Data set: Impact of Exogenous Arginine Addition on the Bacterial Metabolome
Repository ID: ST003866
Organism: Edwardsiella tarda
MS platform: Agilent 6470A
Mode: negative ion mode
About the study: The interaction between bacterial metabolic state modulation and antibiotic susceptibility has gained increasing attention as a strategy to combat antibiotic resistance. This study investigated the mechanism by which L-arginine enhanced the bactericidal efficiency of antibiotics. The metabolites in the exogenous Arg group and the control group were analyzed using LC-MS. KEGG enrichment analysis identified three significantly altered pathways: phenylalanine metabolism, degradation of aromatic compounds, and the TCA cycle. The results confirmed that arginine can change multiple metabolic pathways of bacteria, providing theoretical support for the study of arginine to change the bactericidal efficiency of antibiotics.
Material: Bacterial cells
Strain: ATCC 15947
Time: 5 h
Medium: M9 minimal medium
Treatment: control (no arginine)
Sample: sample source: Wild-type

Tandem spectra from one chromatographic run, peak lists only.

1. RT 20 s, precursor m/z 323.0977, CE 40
221.262	999
52.018	243
91.052	241
141.937	231

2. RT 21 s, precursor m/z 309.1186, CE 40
221.649	999
221.674	946
228.766	656
303.441	555
189.887	511
75.185	504
75.412	491
75.439	484
153.324	459
96.413	457

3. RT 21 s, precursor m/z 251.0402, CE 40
220.126	999
113.023	632
129.018	221
123.112	182
109.977	159
107.860	149

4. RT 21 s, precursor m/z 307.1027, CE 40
220.691	999
210.617	267
303.452	258
86.526	220
61.002	207
58.839	206
271.240	205
60.133	192

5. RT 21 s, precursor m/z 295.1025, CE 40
97.029	999

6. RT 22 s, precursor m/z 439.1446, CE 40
223.935	999
223.915	848
293.301	731
382.858	670

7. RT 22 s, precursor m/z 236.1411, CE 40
236.141	999
221.117	204
151.075	167
113.023	107
85.939	92
169.823	88
52.903	82
114.897	82

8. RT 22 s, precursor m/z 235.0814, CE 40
207.139	999
224.784	970
158.854	585
163.090	542
80.067	535

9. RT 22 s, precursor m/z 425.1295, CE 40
220.424	999
117.723	272
164.720	246
96.395	209
119.200	204
70.528	204
111.450	200
103.694	200

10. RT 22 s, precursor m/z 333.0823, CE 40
219.981	999
325.691	165
59.985	140

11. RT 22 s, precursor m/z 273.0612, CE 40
220.661	999
220.634	626
150.210	359
96.161	284
196.353	283
120.140	265

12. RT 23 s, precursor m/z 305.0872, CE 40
99.007	999
71.012	771
56.045	596
88.004	578

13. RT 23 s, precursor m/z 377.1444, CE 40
218.766	999
79.018	401
377.146	289
126.981	196
99.007	193
94.002	181
108.000	170
58.918	159

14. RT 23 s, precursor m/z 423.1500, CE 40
131.956	999
123.990	952
91.045	925
86.057	896

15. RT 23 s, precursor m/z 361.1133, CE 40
220.282	999
229.961	390
190.086	336
78.924	320

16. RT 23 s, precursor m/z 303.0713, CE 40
224.773	999
220.171	790
220.193	723
224.796	698
276.980	634

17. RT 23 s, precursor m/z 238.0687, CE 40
113.023	999
223.237	295
223.029	202
173.046	132
84.029	101
67.940	99
189.088	98
141.019	98
192.223	94
92.936	91

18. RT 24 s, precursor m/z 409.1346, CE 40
219.017	999
78.310	140
71.777	131
84.384	129
147.898	116

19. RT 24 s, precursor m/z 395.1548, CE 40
218.389	999
94.927	124
145.614	106
57.937	103
86.217	100
80.522	96
103.073	96
103.193	95

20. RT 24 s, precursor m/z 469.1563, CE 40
224.784	999
335.183	526
191.946	497
368.837	492
224.807	483

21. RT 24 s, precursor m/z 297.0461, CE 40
297.046	999
149.009	490
87.007	375
264.983	174
133.907	111
276.258	111

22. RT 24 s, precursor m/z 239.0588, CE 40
223.028	999
220.850	392
220.824	222
59.013	114
91.020	104
139.985	98

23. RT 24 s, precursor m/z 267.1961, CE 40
221.822	999
176.906	277
79.097	241
65.008	241

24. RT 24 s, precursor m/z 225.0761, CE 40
219.065	999
131.046	113

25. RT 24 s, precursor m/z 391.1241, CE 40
219.018	999
54.279	134
242.292	128
178.738	121
78.667	115
160.654	113
116.331	111
57.215	106

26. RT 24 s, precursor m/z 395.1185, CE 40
52.020	999
52.918	958
67.900	956
111.122	930
61.051	893

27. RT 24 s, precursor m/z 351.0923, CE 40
224.785	999
224.761	762
266.153	655
210.881	606
106.857	559

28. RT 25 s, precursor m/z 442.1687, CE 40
221.017	999
220.992	543
122.365	275
116.593	254
116.345	242
119.784	238
129.512	235
173.734	232
90.051	222
62.162	222
58.222	215
57.748	212
148.721	209
86.228	208

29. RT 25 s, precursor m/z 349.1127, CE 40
220.926	999
332.839	226
280.870	196
77.100	195
115.867	182
58.951	176

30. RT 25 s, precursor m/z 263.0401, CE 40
222.297	999
222.273	688
200.459	365
149.957	346
93.929	329
60.132	324
94.716	311

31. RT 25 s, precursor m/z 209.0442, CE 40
165.091	999
179.034	939
187.070	905
149.058	899

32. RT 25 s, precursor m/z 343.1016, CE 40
219.376	999
305.521	152
136.736	145
320.494	143
95.810	138
128.598	134
95.817	130
291.946	125
53.519	116

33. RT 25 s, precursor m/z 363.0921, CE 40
219.206	999
219.180	753
304.991	278
360.195	258
97.058	250
200.895	229
81.967	221
95.003	217
197.035	201

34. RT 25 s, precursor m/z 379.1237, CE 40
219.811	999
331.190	172
219.831	165
185.174	161

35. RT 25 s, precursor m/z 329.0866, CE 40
220.752	999
220.777	848
301.731	434
99.090	417
223.829	372
217.232	369
73.993	366

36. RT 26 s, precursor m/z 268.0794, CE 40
223.135	999
223.160	716
87.065	488
218.845	483
147.887	450

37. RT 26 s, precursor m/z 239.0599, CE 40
223.028	999
220.917	411
200.830	94
123.009	83

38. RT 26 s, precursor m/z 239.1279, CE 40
223.028	999
125.024	116
87.977	115
117.157	105
74.968	104

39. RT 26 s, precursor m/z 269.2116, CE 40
269.212	999
251.202	46

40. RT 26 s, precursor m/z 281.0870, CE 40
222.751	999
277.250	295
66.947	287
98.899	238

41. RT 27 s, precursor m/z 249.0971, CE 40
219.075	999
219.049	500
93.033	240
71.012	205
90.039	198
68.892	185
83.013	175

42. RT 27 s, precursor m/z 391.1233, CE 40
219.249	999
219.223	411
219.872	194
156.016	171
55.899	167
80.005	166

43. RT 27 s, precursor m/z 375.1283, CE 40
224.788	999
224.766	965
219.225	764
249.131	591

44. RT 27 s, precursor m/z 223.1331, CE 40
74.989	999
223.133	696
149.008	338
143.824	272

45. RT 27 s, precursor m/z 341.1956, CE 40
341.197	999
267.125	774
224.789	487
105.895	312
223.755	312
292.355	276
190.016	268

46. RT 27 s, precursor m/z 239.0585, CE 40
223.028	999
219.942	470
219.968	254
91.021	153
74.989	126
97.028	103
108.985	100

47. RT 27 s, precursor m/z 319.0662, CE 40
99.007	999
152.850	235
229.842	224
279.061	223
205.826	219

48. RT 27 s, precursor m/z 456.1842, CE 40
221.143	999
243.835	239
327.062	233
155.145	232
90.867	221
121.124	209

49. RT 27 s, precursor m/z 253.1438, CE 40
219.240	999
253.143	236
51.041	142
154.044	120
57.927	111

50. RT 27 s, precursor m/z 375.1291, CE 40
166.857	999
172.085	989
169.104	964
89.042	905

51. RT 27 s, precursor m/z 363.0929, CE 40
224.770	999
224.791	893
54.702	766
219.376	757
321.494	690
224.280	620
75.668	598

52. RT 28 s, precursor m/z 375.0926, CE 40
354.032	999
278.310	975
130.914	853
87.887	831
137.125	824

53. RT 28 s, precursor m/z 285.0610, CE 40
86.109	999
279.957	885
148.956	788
144.111	782

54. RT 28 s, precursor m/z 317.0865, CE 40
219.945	999
219.971	432
247.987	260
142.035	220

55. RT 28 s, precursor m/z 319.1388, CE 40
99.007	999
224.789	509
224.767	377
176.935	298
219.932	296
75.091	257

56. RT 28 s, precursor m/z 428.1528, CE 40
220.688	999
100.510	185
51.499	178
97.968	177
131.356	173
242.270	172
68.129	168
220.668	168
185.007	167
58.286	162
56.195	161
128.429	160

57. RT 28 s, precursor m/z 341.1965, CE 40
221.265	999
341.195	807
267.124	509
194.847	281
142.880	251
89.070	249

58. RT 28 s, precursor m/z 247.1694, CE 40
247.170	999
224.779	329
224.755	188
125.972	185
113.023	175
221.250	174
68.997	174
50.949	164
54.073	156

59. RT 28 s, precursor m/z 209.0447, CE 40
197.231	999
175.860	985

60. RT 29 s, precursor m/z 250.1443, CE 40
250.144	999
219.278	801
186.913	157
52.914	137
62.913	115

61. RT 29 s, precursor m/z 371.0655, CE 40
218.879	999
223.027	528
149.009	242
371.064	162
223.231	159
304.374	132
212.854	129

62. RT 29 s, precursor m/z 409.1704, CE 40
224.789	999
218.889	943
224.767	836
132.916	573
218.836	515
77.991	509

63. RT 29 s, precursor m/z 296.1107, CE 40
222.275	999
149.009	520
107.042	377
124.077	300
173.067	295
